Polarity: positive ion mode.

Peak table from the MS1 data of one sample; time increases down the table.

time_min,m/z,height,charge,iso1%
0.08,186.958,2.7e1,-,-
0.14,128.956,3.7e1,-,-
0.15,186.960,3.1e1,-,-
0.19,128.953,4.4e1,-,-
0.19,114.972,1.4e1,-,-
0.22,143.962,2.3e1,-,-
0.25,135.946,2.0e1,-,-
0.29,117.939,2.9e1,-,-
0.30,145.934,2.5e1,-,-
0.30,258.882,1.2e1,-,-
0.31,107.952,1.1e1,-,-
0.32,193.930,1.0e1,-,-
0.35,135.951,1.0e1,-,-
0.36,262.861,1.2e1,-,-
0.38,303.884,1.1e1,-,-
0.39,112.960,1.8e1,-,-
0.39,163.941,1.0e1,-,-
0.40,118.945,1.9e1,-,-
0.40,142.969,1.1e1,-,-
0.41,135.949,1.8e1,-,-
0.43,117.937,2.8e1,-,-
0.43,111.030,1.0e1,-,-
0.51,118.943,1.7e1,-,-
0.52,182.959,1.0e1,-,-
0.52,107.953,1.0e1,-,-
0.54,163.944,1.3e1,-,-
0.55,139.968,1.1e1,-,-
0.62,139.028,1.0e1,-,-
0.63,112.962,1.0e1,-,-
0.65,186.958,2.6e1,-,-
0.69,146.166,4.6e1,-,-
0.70,610.890,4.5e1,-,-
0.70,556.861,4.1e1,-,-
0.70,133.001,4.1e1,-,-
0.70,105.005,3.8e1,-,-
0.70,584.894,2.9e1,-,-
0.70,152.042,2.5e1,-,-
0.70,224.903,2.4e1,-,-
0.70,272.947,2.3e1,-,-
0.70,151.951,1.5e1,-,-
0.70,473.830,1.2e1,-,-
0.71,644.853,5.3e1,-,-
0.71,411.921,5.1e1,-,-
0.71,301.898,4.8e1,-,-
0.71,296.943,4.8e1,-,-
0.71,442.872,4.0e1,-,-
0.71,557.857,3.8e1,-,-
0.71,615.849,2.6e1,-,-
0.71,646.840,2.6e1,-,-
0.71,116.988,2.6e1,-,-
0.71,611.886,2.5e1,-,-
0.71,149.955,2.2e1,-,-
0.71,367.876,2.1e1,-,-
0.71,222.912,1.9e1,-,-
0.71,485.846,1.5e1,-,-
0.71,783.805,1.4e1,-,-
0.71,840.851,1.1e1,-,-
0.72,674.826,4.6e1,-,-
0.72,244.871,4.4e1,-,-
0.72,123.042,3.8e1,-,-
0.72,242.000,2.8e1,-,-
0.72,265.929,2.7e1,-,-
0.72,297.944,2.6e1,-,-
0.72,398.828,1.9e1,-,-
0.72,873.830,1.7e1,-,-
0.72,512.828,1.6e1,-,-
0.72,568.846,1.6e1,-,-
0.72,110.264,1.3e1,-,-
0.72,102.024,1.2e1,-,-
0.73,256.941,5.3e1,-,-
0.73,243.019,2.7e1,-,-
0.73,156.016,2.2e1,-,-
0.73,110.318,1.8e1,-,-
0.73,233.929,1.7e1,-,-
0.73,110.542,1.0e1,-,-
0.73,101.027,1.0e1,-,-
0.74,215.917,5.0e1,-,-
0.74,117.947,4.1e1,-,-
0.80,1350.358,4.2e1,-,-
0.80,1371.364,3.8e1,-,-
0.85,298.997,4.3e1,-,-
0.87,203.054,4.4e1,-,-
0.87,252.978,3.7e1,-,-
0.87,118.087,3.5e1,-,-
0.89,116.045,4.2e1,-,-
0.90,159.053,4.9e1,-,-
0.90,214.849,2.4e1,-,-
0.90,249.035,4.7e1,-,-
0.93,184.078,2.6e1,-,-
0.94,448.164,4.9e1,-,-
0.94,525.663,3.4e1,-,-
0.95,631.156,4.4e1,-,-
0.95,462.185,3.5e1,-,-
0.95,115.041,3.4e1,-,-
0.95,175.115,3.1e1,-,-
0.95,370.080,2.0e1,-,-
0.95,106.049,1.2e1,-,-
0.96,134.048,4.2e1,-,-
0.96,1544.355,3.1e1,-,-
0.96,433.015,2.7e1,-,-
